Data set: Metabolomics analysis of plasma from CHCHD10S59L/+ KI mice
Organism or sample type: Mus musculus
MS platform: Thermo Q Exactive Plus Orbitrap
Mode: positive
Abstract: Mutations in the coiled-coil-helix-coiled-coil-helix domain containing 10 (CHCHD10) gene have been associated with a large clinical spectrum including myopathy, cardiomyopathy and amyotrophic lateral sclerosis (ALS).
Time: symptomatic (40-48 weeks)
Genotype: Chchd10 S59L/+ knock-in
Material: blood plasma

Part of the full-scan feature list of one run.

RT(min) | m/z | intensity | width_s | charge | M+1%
14.02 | 102.092 | 3.4e5 | 2 | - | -
14.04 | 104.108 | 6.8e5 | 3 | - | -
14.04 | 162.113 | 5.2e5 | 2 | - | -
14.08 | 120.102 | 3.1e5 | 10 | - | -
14.17 | 86.061 | 5.5e5 | 122 | - | -
14.19 | 97.077 | 4.2e5 | 6 | - | -
14.19 | 100.076 | 3.4e5 | 22 | - | -
14.20 | 102.092 | 3.3e5 | 24 | - | -
14.22 | 61.041 | 6.3e5 | 245 | - | -
14.23 | 162.113 | 4.8e5 | 1 | - | -
14.23 | 60.045 | 4.7e5 | 58 | - | -
14.26 | 332.040 | 5.3e5 | 6 | 1 | 11
14.27 | 293.008 | 1.2e6 | 7 | 1 | 9
14.27 | 423.104 | 3.8e5 | 5 | 1 | 20
14.27 | 70.066 | 1.5e6 | 7 | - | -
14.27 | 274.141 | 3.9e5 | 5 | 1 | 12
14.28 | 115.087 | 1.4e6 | 6 | 1 | 5
14.28 | 292.017 | 2.6e5 | 6 | - | -
14.36 | 120.102 | 3.0e5 | 26 | 1 | 8
14.38 | 572.811 | 3.6e5 | 8 | 2 | 63
14.44 | 104.071 | 2.6e5 | 13 | - | -
14.46 | 60.045 | 3.7e5 | 2 | - | -
14.53 | 240.100 | 6.8e5 | 5 | 1 | 9
14.56 | 112.076 | 5.7e5 | 25 | - | -
14.60 | 295.151 | 1.5e6 | 6 | 1 | 12
14.60 | 133.098 | 3.5e5 | 11 | 1 | 10
14.61 | 74.061 | 5.0e5 | 72 | - | -
14.61 | 132.066 | 2.9e5 | 240 | - | -
14.61 | 131.090 | 1.1e6 | 7 | 1 | 6
14.62 | 148.116 | 1.7e6 | 5 | 1 | 4
14.62 | 156.077 | 7.0e5 | 6 | 1 | 8
14.62 | 110.072 | 3.5e5 | 6 | - | -
14.63 | 129.103 | 5.6e5 | 5 | - | -
14.64 | 102.092 | 3.5e5 | 16 | 1 | 9
14.65 | 112.076 | 5.3e5 | 44 | - | -
14.66 | 256.095 | 5.0e5 | 6 | - | -
14.68 | 558.796 | 6.4e5 | 8 | 2 | 61
14.68 | 60.045 | 5.4e5 | 28 | - | -
14.69 | 203.151 | 1.4e6 | 5 | 1 | 9
14.71 | 307.250 | 4.4e5 | 4 | 1 | 20
14.78 | 100.076 | 3.5e5 | 41 | - | -
14.82 | 86.061 | 5.6e5 | 66 | - | -
14.83 | 124.087 | 3.1e5 | 68 | - | -
14.88 | 102.092 | 3.1e5 | 13 | - | -
14.94 | 120.102 | 3.1e5 | 37 | - | -
14.96 | 309.166 | 5.6e5 | 11 | - | -
15.02 | 203.151 | 1.8e6 | 5 | 1 | 9
15.03 | 124.087 | 1.4e6 | 28 | - | -
15.07 | 72.082 | 6.6e5 | 74 | - | -
15.08 | 60.045 | 4.3e5 | 3 | - | -
15.16 | 184.170 | 4.5e5 | 6 | - | -
15.20 | 100.076 | 3.5e5 | 36 | - | -
15.21 | 200.176 | 7.0e5 | 5 | 1 | 10
15.23 | 60.045 | 5.0e5 | 9 | - | -
15.26 | 60.045 | 4.3e5 | 2 | - | -
15.29 | 102.092 | 3.4e5 | 24 | - | -
15.33 | 178.091 | 9.9e5 | 16 | 1 | 15
15.33 | 159.077 | 3.4e5 | 4 | - | -
15.33 | 125.987 | 3.2e5 | 9 | - | -
15.33 | 102.056 | 1.8e6 | 16 | 1 | 5
15.34 | 199.069 | 4.5e5 | 13 | 1 | 9
15.35 | 131.082 | 3.1e5 | 16 | - | -
15.35 | 159.077 | 3.5e5 | 11 | - | -
15.35 | 120.102 | 3.1e5 | 6 | - | -
15.39 | 276.005 | 5.2e5 | 26 | - | -
15.39 | 161.129 | 1.9e6 | 5 | 1 | 8
15.43 | 151.097 | 2.6e5 | 90 | - | -
15.44 | 191.103 | 6.2e5 | 22 | 1 | 9
15.45 | 60.045 | 4.4e5 | 13 | - | -
15.48 | 104.071 | 2.7e5 | 35 | - | -
15.49 | 74.061 | 5.2e5 | 25 | - | -
15.52 | 212.105 | 8.2e5 | 5 | - | -
15.58 | 70.066 | 3.6e5 | 10 | - | -
15.61 | 120.102 | 3.0e5 | 18 | - | -
15.64 | 404.176 | 5.1e5 | 4 | - | -
15.65 | 100.076 | 3.2e5 | 4 | - | -
15.70 | 125.987 | 3.2e5 | 18 | - | -
15.72 | 70.066 | 3.4e5 | 2 | - | -
15.72 | 302.726 | 3.1e5 | 6 | 2 | 42
15.76 | 102.092 | 3.4e5 | 21 | - | -
15.78 | 72.082 | 6.7e5 | 62 | - | -
15.80 | 120.102 | 2.9e5 | 15 | - | -
15.85 | 407.754 | 2.7e5 | 5 | - | -
15.86 | 102.092 | 3.3e5 | 25 | - | -
15.92 | 258.111 | 2.7e5 | 5 | - | -
15.93 | 60.045 | 4.7e5 | 34 | - | -
15.94 | 227.114 | 3.8e5 | 5 | 1 | 11
15.96 | 120.102 | 2.8e5 | 4 | - | -
16.04 | 188.176 | 3.4e5 | 5 | 1 | 11
16.04 | 120.102 | 2.7e5 | 4 | - | -
16.06 | 125.987 | 3.0e5 | 15 | - | -
16.06 | 100.076 | 3.5e5 | 26 | - | -
16.07 | 149.024 | 3.0e5 | 19 | - | -
16.08 | 120.102 | 2.8e5 | 8 | - | -
16.13 | 70.066 | 3.7e5 | 13 | - | -
16.23 | 125.987 | 3.2e5 | 16 | - | -
16.28 | 100.076 | 3.4e5 | 11 | - | -
16.37 | 112.076 | 5.3e5 | 61 | - | -
16.37 | 151.097 | 3.0e5 | 24 | - | -
16.38 | 100.076 | 3.6e5 | 6 | 1 | 11
16.40 | 120.102 | 3.3e5 | 18 | - | -
16.40 | 603.114 | 3.3e5 | 6 | 1 | 20
16.41 | 74.061 | 5.4e5 | 43 | - | -
16.41 | 277.084 | 4.1e5 | 4 | - | -
16.41 | 58.066 | 3.4e5 | 1 | - | -
16.41 | 125.000 | 9.7e5 | 3 | - | -
16.41 | 114.092 | 5.3e5 | 236 | - | -
16.42 | 184.074 | 1.1e6 | 5 | 1 | 9
16.42 | 296.067 | 1.1e6 | 5 | 1 | 10
16.42 | 149.024 | 4.9e5 | 42 | - | -
16.42 | 342.063 | 2.9e5 | 6 | - | -
16.42 | 744.207 | 9.9e5 | 5 | 1 | 28
16.42 | 537.196 | 5.9e5 | 3 | - | -
16.42 | 98.985 | 4.9e5 | 6 | - | -
16.42 | 70.066 | 4.4e5 | 12 | - | -
16.42 | 102.092 | 4.2e5 | 16 | - | -
16.42 | 136.112 | 4.1e5 | 242 | - | -
16.42 | 58.066 | 3.6e5 | 3 | - | -
16.42 | 125.987 | 3.0e5 | 40 | - | -
16.42 | 405.636 | 2.7e5 | 2 | 2 | 37
16.43 | 86.097 | 2.9e5 | 2 | - | -
16.43 | 594.119 | 4.0e5 | 6 | 1 | 38
16.44 | 61.041 | 6.7e5 | 5 | - | -
16.44 | 104.071 | 2.8e5 | 50 | - | -
16.45 | 158.154 | 5.6e5 | 390 | 1 | 16
16.45 | 195.123 | 3.3e5 | 467 | - | -
16.45 | 61.041 | 6.2e5 | 75 | - | -
16.47 | 154.134 | 1.8e6 | 5 | 1 | 9
16.50 | 60.045 | 5.0e5 | 66 | 1 | 4
16.53 | 74.061 | 5.2e5 | 16 | - | -
16.54 | 70.066 | 3.3e5 | 4 | - | -
16.57 | 102.092 | 3.2e5 | 3 | - | -
16.65 | 102.092 | 3.2e5 | 7 | - | -
16.71 | 120.102 | 2.9e5 | 24 | - | -
16.74 | 344.669 | 3.1e5 | 2 | - | -
16.79 | 156.150 | 1.3e6 | 7 | - | -
16.86 | 70.066 | 3.6e5 | 29 | - | -
16.87 | 102.092 | 3.3e5 | 14 | - | -
16.88 | 104.071 | 2.6e5 | 21 | - | -
16.93 | 120.102 | 2.6e5 | 3 | - | -
16.96 | 102.092 | 3.0e5 | 2 | - | -
16.98 | 149.024 | 3.0e5 | 6 | - | -
16.98 | 120.102 | 3.0e5 | 4 | - | -
16.99 | 175.145 | 6.8e5 | 5 | - | -
17.05 | 120.102 | 2.9e5 | 4 | - | -
17.08 | 124.087 | 2.6e5 | 14 | - | -
17.09 | 235.093 | 5.3e5 | 53 | - | -
17.11 | 74.061 | 5.0e5 | 38 | - | -
17.12 | 120.102 | 2.8e5 | 4 | - | -
17.16 | 125.987 | 2.7e5 | 11 | - | -
17.20 | 336.659 | 2.8e5 | 7 | 2 | 41
17.24 | 120.102 | 3.1e5 | 14 | - | -
17.24 | 70.066 | 3.5e5 | 11 | - | -
17.28 | 104.071 | 3.2e5 | 26 | - | -
17.29 | 104.108 | 4.5e5 | 3 | - | -
17.35 | 368.233 | 3.2e5 | 4 | 2 | 43
17.36 | 471.797 | 4.8e5 | 1 | - | -
17.36 | 470.813 | 3.7e5 | 1 | - | -
17.36 | 453.786 | 2.6e5 | 1 | - | -
17.37 | 162.113 | 1.3e6 | 1 | - | -
17.37 | 223.989 | 1.0e6 | 1 | - | -
17.37 | 186.957 | 1.0e6 | 1 | - | -
17.37 | 158.962 | 8.1e5 | 1 | - | -
17.37 | 494.813 | 7.1e5 | 1 | - | -
17.37 | 184.986 | 7.0e5 | 1 | - | -
17.37 | 258.111 | 6.6e5 | 1 | - | -
17.37 | 200.973 | 6.3e5 | 1 | - | -
17.37 | 81.046 | 6.3e5 | 1 | - | -
17.37 | 69.046 | 6.2e5 | 1 | - | -
17.37 | 97.040 | 5.8e5 | 1 | - | -
17.37 | 144.102 | 5.8e5 | 1 | 1 | 8
17.37 | 74.072 | 5.7e5 | 1 | - | -
17.37 | 128.951 | 5.6e5 | 1 | - | -
17.37 | 299.890 | 4.3e5 | 1 | - | -
17.37 | 170.118 | 4.3e5 | 1 | - | -
17.37 | 291.013 | 3.6e5 | 1 | - | -
17.37 | 325.249 | 3.6e5 | 1 | - | -
17.37 | 139.988 | 3.4e5 | 1 | - | -
17.37 | 99.056 | 3.3e5 | 1 | - | -
17.37 | 169.978 | 3.3e5 | 1 | - | -
17.37 | 143.959 | 3.1e5 | 1 | - | -
17.37 | 301.889 | 3.0e5 | 1 | - | -
17.37 | 201.009 | 3.0e5 | 1 | - | -
17.37 | 129.066 | 2.9e5 | 1 | - | -
17.37 | 196.145 | 2.9e5 | 1 | - | -
17.37 | 113.964 | 2.8e5 | 1 | - | -
17.37 | 182.962 | 2.7e5 | 1 | - | -
17.37 | 490.819 | 2.7e5 | 1 | - | -
17.37 | 186.981 | 2.6e5 | 1 | - | -
17.40 | 70.066 | 3.4e5 | 77 | - | -
17.41 | 303.885 | 2.0e6 | 1 | - | -
17.41 | 186.957 | 7.3e5 | 1 | - | -
17.41 | 158.962 | 5.1e5 | 1 | - | -
17.41 | 291.013 | 2.6e5 | 1 | - | -
17.44 | 128.951 | 1.8e6 | 1 | - | -
17.44 | 471.797 | 1.6e6 | 1 | - | -
17.44 | 258.111 | 1.4e6 | 1 | 1 | 8
17.44 | 470.813 | 1.3e6 | 2 | - | -
17.44 | 169.978 | 1.2e6 | 1 | - | -
17.44 | 113.964 | 1.2e6 | 1 | - | -
17.44 | 144.102 | 1.1e6 | 1 | 1 | 10
17.44 | 299.890 | 1.1e6 | 1 | - | -
17.44 | 453.786 | 1.1e6 | 1 | - | -
17.44 | 301.889 | 1.0e6 | 2 | - | -
17.44 | 141.984 | 9.0e5 | 1 | - | -
17.44 | 280.869 | 8.9e5 | 2 | - | -
17.44 | 325.249 | 7.8e5 | 1 | - | -
17.44 | 116.972 | 7.4e5 | 1 | - | -
17.44 | 291.013 | 6.8e5 | 1 | - | -
17.44 | 200.973 | 6.3e5 | 2 | - | -
17.44 | 490.819 | 6.1e5 | 1 | - | -
17.44 | 196.145 | 6.1e5 | 1 | - | -
17.44 | 306.893 | 6.0e5 | 2 | - | -
17.44 | 140.952 | 5.4e5 | 1 | - | -
17.44 | 158.118 | 5.2e5 | 7 | - | -
17.44 | 204.124 | 5.1e5 | 1 | - | -
17.44 | 275.890 | 4.8e5 | 2 | - | -
17.44 | 154.991 | 4.6e5 | 1 | - | -
17.44 | 129.066 | 4.5e5 | 2 | - | -
17.44 | 492.818 | 4.3e5 | 2 | - | -
17.44 | 165.983 | 4.2e5 | 1 | - | -
17.44 | 130.967 | 4.2e5 | 1 | - | -
17.44 | 182.962 | 4.1e5 | 1 | - | -
17.44 | 276.874 | 4.1e5 | 2 | - | -
17.44 | 488.824 | 4.1e5 | 2 | - | -
17.44 | 111.056 | 3.9e5 | 2 | - | -
17.44 | 168.114 | 3.7e5 | 1 | - | -
17.44 | 178.991 | 3.6e5 | 1 | - | -
17.44 | 138.055 | 3.5e5 | 1 | - | -
17.44 | 182.129 | 3.5e5 | 1 | - | -
17.44 | 339.229 | 3.1e5 | 2 | - | -
17.44 | 125.965 | 3.0e5 | 2 | - | -
17.44 | 118.968 | 3.0e5 | 2 | - | -
17.44 | 469.802 | 2.9e5 | 3 | - | -
17.44 | 262.858 | 2.9e5 | 3 | - | -
17.44 | 210.161 | 2.8e5 | 2 | - | -
17.44 | 143.082 | 2.7e5 | 7 | - | -
17.44 | 512.824 | 2.6e5 | 2 | - | -
17.45 | 81.046 | 7.2e5 | 2 | - | -
17.45 | 74.072 | 7.2e5 | 2 | - | -
17.45 | 99.056 | 4.3e5 | 2 | - | -
17.45 | 140.996 | 4.1e5 | 1 | - | -
17.45 | 201.009 | 3.3e5 | 1 | - | -
17.45 | 71.061 | 2.6e5 | 2 | - | -
17.47 | 320.219 | 8.5e5 | 3 | 1 | 15
17.49 | 280.869 | 4.4e5 | 1 | - | -
17.50 | 113.964 | 6.5e5 | 3 | - | -
17.50 | 490.819 | 4.8e5 | 3 | - | -
17.51 | 494.813 | 1.4e6 | 3 | 1 | 14
17.51 | 471.797 | 9.7e5 | 3 | - | -
17.51 | 453.786 | 6.3e5 | 3 | - | -
17.51 | 299.890 | 6.0e5 | 3 | - | -
17.51 | 488.824 | 5.1e5 | 3 | - | -
17.51 | 74.061 | 4.8e5 | 22 | - | -
17.53 | 199.988 | 6.6e5 | 4 | - | -
17.53 | 227.983 | 4.5e5 | 5 | - | -
17.53 | 226.013 | 3.3e5 | 3 | - | -
17.53 | 489.808 | 2.9e5 | 5 | - | -
17.53 | 132.077 | 2.7e5 | 3 | - | -
17.53 | 186.957 | 2.0e6 | 2 | 1 | 3
17.53 | 223.989 | 1.8e6 | 3 | - | -
17.53 | 158.962 | 1.4e6 | 2 | - | -
17.53 | 83.061 | 1.2e6 | 69 | 1 | 6
17.53 | 169.978 | 9.3e5 | 3 | - | -
17.53 | 143.959 | 7.6e5 | 2 | - | -
17.53 | 140.996 | 7.0e5 | 2 | - | -
17.53 | 200.973 | 6.7e5 | 3 | - | -
17.53 | 69.046 | 6.5e5 | 5 | - | -
17.53 | 97.040 | 6.2e5 | 4 | - | -
17.53 | 170.118 | 6.1e5 | 4 | 1 | 10
17.53 | 181.989 | 4.9e5 | 3 | - | -
17.53 | 182.986 | 4.6e5 | 4 | - | -
17.53 | 114.067 | 4.2e5 | 6 | - | -
17.53 | 161.970 | 4.1e5 | 2 | - | -
17.53 | 201.009 | 3.7e5 | 2 | - | -
17.53 | 182.962 | 3.6e5 | 3 | - | -
17.53 | 141.959 | 3.2e5 | 3 | - | -
17.53 | 140.962 | 3.0e5 | 2 | - | -
17.53 | 86.097 | 2.9e5 | 4 | - | -
17.53 | 145.955 | 2.8e5 | 2 | - | -
17.54 | 128.951 | 1.2e6 | 3 | - | -
17.54 | 470.813 | 1.0e6 | 3 | - | -
17.54 | 306.893 | 7.7e5 | 2 | - | -
17.54 | 116.972 | 6.4e5 | 2 | - | -
17.54 | 301.889 | 6.3e5 | 3 | - | -
17.54 | 204.124 | 4.9e5 | 3 | - | -
17.54 | 512.824 | 4.4e5 | 3 | - | -
17.54 | 325.249 | 4.2e5 | 2 | - | -
17.54 | 160.134 | 3.4e5 | 3 | - | -
17.54 | 104.071 | 3.2e5 | 13 | - | -
17.54 | 142.992 | 3.1e5 | 2 | - | -
17.54 | 118.968 | 3.0e5 | 1 | - | -
17.54 | 176.972 | 2.6e5 | 2 | - | -
17.54 | 98.962 | 2.6e5 | 2 | - | -
17.54 | 275.890 | 2.6e5 | 3 | - | -
17.54 | 100.076 | 4.6e5 | 78 | - | -
17.54 | 124.087 | 2.9e5 | 48 | - | -
17.55 | 102.092 | 3.8e5 | 48 | - | -
17.57 | 361.225 | 5.4e5 | 3 | 2 | 45
17.66 | 331.055 | 7.1e5 | 4 | 1 | 9
17.66 | 114.092 | 4.1e5 | 3 | - | -
17.67 | 120.102 | 4.0e5 | 21 | - | -
17.69 | 241.130 | 2.2e6 | 2 | 1 | 10
17.70 | 114.092 | 4.2e5 | 2 | - | -
17.71 | 61.041 | 4.5e5 | 1 | - | -
17.73 | 235.093 | 1.1e6 | 13 | - | -
17.73 | 61.041 | 4.1e5 | 1 | - | -
17.73 | 263.088 | 3.3e5 | 12 | - | -
17.74 | 315.635 | 8.5e5 | 3 | 2 | 36
17.76 | 246.182 | 1.3e6 | 2 | 1 | 12
17.77 | 303.885 | 6.8e5 | 1 | - | -
17.77 | 128.951 | 4.0e5 | 1 | - | -
17.77 | 470.813 | 3.0e5 | 1 | - | -
17.78 | 308.627 | 6.1e5 | 3 | 2 | 40
17.79 | 162.113 | 1.7e6 | 1 | 1 | 6
17.79 | 158.962 | 1.5e6 | 1 | - | -
17.79 | 186.957 | 1.4e6 | 1 | - | -
17.79 | 184.986 | 1.3e6 | 1 | - | -
17.79 | 128.951 | 1.2e6 | 1 | - | -
17.79 | 139.988 | 9.9e5 | 1 | - | -
17.79 | 223.989 | 9.6e5 | 1 | - | -
17.79 | 470.813 | 9.2e5 | 1 | - | -
17.79 | 143.959 | 7.4e5 | 1 | - | -
17.79 | 144.102 | 7.3e5 | 1 | 1 | 9
17.79 | 83.061 | 7.2e5 | 9 | - | -
17.79 | 258.111 | 6.8e5 | 1 | - | -
17.79 | 69.046 | 6.2e5 | 1 | - | -
17.79 | 200.973 | 6.2e5 | 1 | - | -
17.79 | 113.964 | 6.1e5 | 1 | - | -
17.79 | 471.797 | 5.9e5 | 1 | - | -
17.79 | 116.972 | 5.7e5 | 1 | - | -
17.79 | 494.813 | 5.6e5 | 1 | - | -
17.79 | 186.981 | 5.3e5 | 1 | - | -
17.79 | 170.118 | 5.1e5 | 1 | - | -
17.79 | 169.978 | 5.0e5 | 1 | - | -
17.79 | 74.072 | 4.8e5 | 1 | - | -
17.79 | 81.046 | 4.4e5 | 1 | - | -
17.79 | 97.040 | 4.3e5 | 1 | - | -
17.79 | 140.996 | 4.2e5 | 1 | - | -
17.79 | 204.124 | 4.1e5 | 1 | - | -
17.79 | 280.869 | 4.1e5 | 1 | - | -
17.79 | 161.970 | 3.9e5 | 1 | - | -
17.79 | 141.984 | 3.8e5 | 1 | - | -
17.79 | 199.988 | 3.8e5 | 1 | - | -
17.79 | 301.889 | 3.5e5 | 1 | - | -
17.79 | 182.962 | 3.3e5 | 1 | - | -
17.79 | 299.890 | 3.3e5 | 1 | - | -
17.79 | 86.097 | 3.2e5 | 1 | - | -
17.79 | 291.013 | 3.1e5 | 1 | - | -
17.79 | 201.009 | 3.1e5 | 1 | - | -
17.79 | 196.145 | 3.1e5 | 1 | - | -
17.79 | 325.249 | 2.9e5 | 1 | - | -
17.79 | 141.959 | 2.9e5 | 1 | - | -
17.80 | 61.041 | 4.6e5 | 4 | - | -
17.80 | 228.098 | 3.5e5 | 3 | - | -
17.82 | 242.643 | 3.0e5 | 3 | 2 | 23
17.82 | 315.635 | 4.6e5 | 4 | - | -
17.84 | 146.166 | 2.0e6 | 3 | 1 | 7
17.84 | 112.113 | 2.8e5 | 3 | - | -
17.86 | 355.012 | 3.8e5 | 22 | - | -
17.86 | 125.987 | 8.5e5 | 10 | - | -
17.86 | 167.013 | 8.4e5 | 14 | 1 | 7
17.86 | 143.997 | 2.6e5 | 13 | - | -
17.87 | 112.076 | 5.9e5 | 91 | - | -
17.87 | 439.680 | 3.9e5 | 3 | 2 | 42
17.87 | 84.960 | 5.0e5 | 12 | - | -
17.88 | 471.797 | 4.5e5 | 1 | - | -
17.88 | 504.835 | 3.3e5 | 1 | 1 | 32
17.88 | 490.819 | 3.1e5 | 1 | - | -
17.88 | 184.986 | 9.8e5 | 1 | 1 | 5
17.88 | 303.885 | 6.9e5 | 1 | - | -
17.88 | 139.988 | 4.7e5 | 1 | - | -
17.88 | 158.962 | 4.5e5 | 1 | - | -
17.88 | 83.061 | 4.0e5 | 2 | - | -
17.88 | 186.957 | 3.9e5 | 1 | - | -
17.88 | 470.813 | 3.7e5 | 1 | - | -
17.88 | 143.959 | 3.7e5 | 1 | - | -
17.88 | 494.813 | 3.5e5 | 1 | - | -
17.88 | 140.996 | 3.2e5 | 2 | - | -
17.88 | 488.824 | 3.1e5 | 1 | - | -
17.88 | 116.972 | 2.8e5 | 1 | - | -
17.88 | 200.973 | 2.6e5 | 1 | - | -
17.89 | 114.092 | 5.1e5 | 7 | - | -
17.90 | 179.129 | 2.8e5 | 3 | 2 | 25
17.91 | 119.090 | 8.9e5 | 47 | - | -
17.91 | 302.252 | 3.7e5 | 3 | 2 | 41
17.92 | 379.818 | 6.6e5 | 3 | 2 | 53
17.92 | 83.061 | 3.9e5 | 8 | - | -
17.93 | 325.249 | 6.1e5 | 4 | 1 | 19
17.93 | 296.259 | 3.1e5 | 4 | 1 | 16
17.94 | 257.234 | 3.0e5 | 3 | 1 | 12
17.95 | 112.076 | 6.1e5 | 5 | - | -
17.95 | 372.810 | 2.8e5 | 3 | - | -
17.95 | 243.219 | 4.7e5 | 3 | 1 | 15
17.96 | 282.280 | 6.5e5 | 4 | 1 | 13
17.97 | 104.108 | 2.1e6 | 2 | 1 | 6
17.97 | 86.097 | 3.3e5 | 2 | - | -
17.98 | 60.045 | 5.9e5 | 60 | - | -
17.98 | 74.061 | 4.2e5 | 14 | - | -
17.98 | 178.091 | 2.9e5 | 17 | 1 | 21
